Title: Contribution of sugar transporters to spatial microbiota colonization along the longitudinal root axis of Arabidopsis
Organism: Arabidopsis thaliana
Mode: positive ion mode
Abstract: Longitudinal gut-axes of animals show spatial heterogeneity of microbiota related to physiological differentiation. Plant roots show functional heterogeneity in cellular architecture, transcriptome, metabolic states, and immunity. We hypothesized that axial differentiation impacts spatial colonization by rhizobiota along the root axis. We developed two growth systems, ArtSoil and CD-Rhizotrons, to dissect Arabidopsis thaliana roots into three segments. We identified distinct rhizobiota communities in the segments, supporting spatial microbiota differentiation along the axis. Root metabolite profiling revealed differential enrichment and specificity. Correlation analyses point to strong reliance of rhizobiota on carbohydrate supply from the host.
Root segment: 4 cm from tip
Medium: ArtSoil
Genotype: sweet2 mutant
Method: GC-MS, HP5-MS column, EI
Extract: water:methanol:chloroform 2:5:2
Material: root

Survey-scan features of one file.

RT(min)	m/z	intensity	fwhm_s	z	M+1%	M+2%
6.93	87.0	1.7e4	2	-	-	-
6.93	139.1	1.4e4	1	-	-	-
6.93	82.1	1.3e4	1	-	-	-
6.93	96.1	1.1e4	2	-	-	-
6.93	124.1	1.0e4	1	1	15	-
6.93	126.1	1.5e4	2	-	-	-
6.96	251.1	1.1e4	2	-	-	-
6.98	84.1	7.0e4	2	1	9	-
6.98	183.1	3.9e4	2	-	-	-
6.98	211.1	1.9e4	1	-	-	-
6.98	142.1	1.9e4	2	-	-	-
6.98	265.1	5.5e4	2	1	16	7
6.98	226.1	4.0e4	1	1	16	4
7.06	152.0	6.4e4	2	1	14	5
7.06	167.0	2.1e4	2	1	17	6
7.11	73.1	1.7e6	1	1	10	10
7.11	86.0	2.3e5	1	1	13	16
7.11	72.1	2.0e5	2	-	-	-
7.11	131.0	1.9e5	2	-	-	-
7.11	100.0	1.9e5	2	1	12	22
7.11	89.0	1.8e5	1	1	9	6
7.11	103.0	1.6e5	1	1	14	15
7.11	174.0	9.3e4	1	-	-	-
7.11	163.0	5.6e4	1	-	-	-
7.11	70.0	4.5e4	2	-	-	-
7.11	175.0	2.3e4	1	-	-	-
7.11	116.0	2.2e4	1	-	-	-
7.11	144.0	1.8e4	1	-	-	-
7.11	61.0	1.8e4	2	1	8	-
7.11	71.1	1.6e4	2	-	-	-
7.11	164.1	1.3e4	1	-	-	-
7.11	158.0	1.3e4	1	-	-	-
7.11	176.0	1.2e4	1	-	-	-
7.12	147.1	3.2e6	1	1	18	9
7.12	133.0	1.1e6	1	1	17	8
7.12	220.1	8.4e5	1	1	18	9
7.12	235.1	8.2e5	1	1	20	9
7.12	146.1	4.5e5	1	-	-	-
7.12	160.0	2.7e5	1	1	16	25
7.12	205.1	1.4e5	1	1	18	9
